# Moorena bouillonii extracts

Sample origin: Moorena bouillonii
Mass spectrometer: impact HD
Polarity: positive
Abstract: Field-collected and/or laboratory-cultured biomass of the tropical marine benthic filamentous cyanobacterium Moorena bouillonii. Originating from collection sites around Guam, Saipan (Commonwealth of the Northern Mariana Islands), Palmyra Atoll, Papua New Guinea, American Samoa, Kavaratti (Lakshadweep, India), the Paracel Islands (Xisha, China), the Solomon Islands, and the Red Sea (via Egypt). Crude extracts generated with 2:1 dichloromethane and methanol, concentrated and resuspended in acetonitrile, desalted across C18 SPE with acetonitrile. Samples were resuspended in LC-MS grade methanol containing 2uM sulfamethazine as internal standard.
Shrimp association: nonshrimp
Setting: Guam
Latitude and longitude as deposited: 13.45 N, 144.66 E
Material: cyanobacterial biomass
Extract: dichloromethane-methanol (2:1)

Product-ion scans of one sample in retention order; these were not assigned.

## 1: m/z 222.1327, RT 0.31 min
up to 5%	94.0361,106.0438,107.0215,118.0402,132.0569,135.0546,161.0620
5 to 25%	91.0241,93.0400,103.0257,105.0416,115.0270,117.0432,119.0474,120.0547,121.0380,134.0724,145.0411,146.0370,160.0535,163.0725
25 to 60%	144.0574,147.0450
over 60%	162.0701

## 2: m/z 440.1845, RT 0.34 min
up to 5%	136.0379,138.0285,200.1833,236.0749,256.1766,350.1492,368.1609,381.1662,410.1640
5 to 25%	105.0415,137.0220,194.0604,222.0577,252.1063,309.1416,324.1321,337.1361,380.1601,409.1601,422.1735,440.1835
25 to 60%	308.1366
over 60%	336.1329,408.1570

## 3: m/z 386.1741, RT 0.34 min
up to 5%	116.0441,130.0972,152.0853,196.1152,200.0893,302.1549
5 to 25%	70.0314,105.0417,135.0566,155.0673,182.0616,384.2468
over 60%	154.0641

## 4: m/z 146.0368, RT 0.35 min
up to 5%	89.0086,119.0418,146.0374
5 to 25%	90.0158,92.0271
25 to 60%	117.0307
over 60%	91.0240,118.0383

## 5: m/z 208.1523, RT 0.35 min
5 to 25%	69.0107,77.0063,79.0222,81.0000,81.0374,93.0392,94.0358,97.0191,103.0265,105.0418,106.0375,107.0215,117.0432,121.0395,127.0967,130.0419,132.0577,133.0650,135.0746,140.1028,143.0508,144.0576,145.0413,145.0669
25 to 60%	91.0245,115.0269,118.0391,119.0470,120.0543,134.0714,146.0371,162.0688
over 60%	96.0152,139.0993,147.0445,166.1015

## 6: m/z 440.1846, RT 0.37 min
up to 5%	138.0286,236.0762,309.1404
5 to 25%	105.0416,194.0605,222.0578,252.1070,324.1322,337.1361,350.1489,380.1610,381.1657,409.1605,422.1732,440.1846
25 to 60%	308.1359
over 60%	336.1329,408.1571

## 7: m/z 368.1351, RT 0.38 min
5 to 25%	79.0215,81.0026,107.0211,109.0727,117.0431,121.0387,129.0441,131.0613,133.0403,134.0743,135.0561,143.0619,145.0410,147.0589,150.1055,157.0789,161.0735,166.1014,196.1141,230.1618,244.0979,246.1346,366.1831
25 to 60%	91.0236,95.0560,100.0830,107.0573,119.0601,145.0775,154.1007,168.1181,184.1146,278.0445,308.0562
over 60%	105.0419,276.0457

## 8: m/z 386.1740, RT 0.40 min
up to 5%	81.0378,86.0658,93.0417,95.0197,107.0209,109.0380,116.0442,119.0595,121.0376,121.0751,129.0440,133.0766,136.0376,143.0621,145.0780,147.0579,147.0944,157.0792,161.0732,163.0902,173.0738,175.0918,184.1133,289.1690,302.1549,384.2456
5 to 25%	70.0312,91.0239,95.0559,105.0415,131.0604,135.0562,155.0667,182.0614,200.1836
over 60%	154.0640

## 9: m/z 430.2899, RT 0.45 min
up to 5%	136.0374,349.1893
5 to 25%	106.0451,193.1232,306.1957
over 60%	105.0417,192.1198

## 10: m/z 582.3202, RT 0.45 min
5 to 25%	70.0313,105.0420,113.0428,116.0456,136.0396,141.0861,151.0701,169.0848,186.0946,197.1114,223.1249,224.0879,233.1365,251.1254,308.1487,309.1740,335.1724,352.1797,419.2614,436.2394,447.2576,465.2682,485.2652,501.2773,549.3182,558.0349,579.2986,579.3666,580.2594,580.3398,580.3851
25 to 60%	114.1004,334.1670
over 60%	140.0831,150.0687,168.0815

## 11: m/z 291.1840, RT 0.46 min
5 to 25%	81.0371,95.0190,95.0558,109.0371,121.0379,121.0753,123.0537,129.0437,135.0560,145.0409,145.0776,147.0579,147.0939,149.0733,155.0636,157.0801,159.0960,161.0752,161.1103,163.0890,185.1121,203.1262,210.1109,275.1878,291.1824
25 to 60%	79.0219,91.0241,93.0398,107.0580,117.0435,119.0584,131.0596,133.0775,143.0610,219.1592
over 60%	105.0417

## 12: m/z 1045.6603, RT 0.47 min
up to 5%	134.0725,219.0975,253.1775,328.2144,342.2376,471.2937,490.3085,558.3289,585.3874,737.4815,757.5007,899.5729,919.5857
5 to 25%	100.0830,291.1587,313.2392,341.2345,428.2706,489.3060,543.3736,567.3741,576.3392,671.4796,680.4613,681.4617,699.4756,756.4984,898.5677,918.5855
25 to 60%	670.4764,698.4716,755.4939,917.5823,1045.6597
over 60%	916.5798
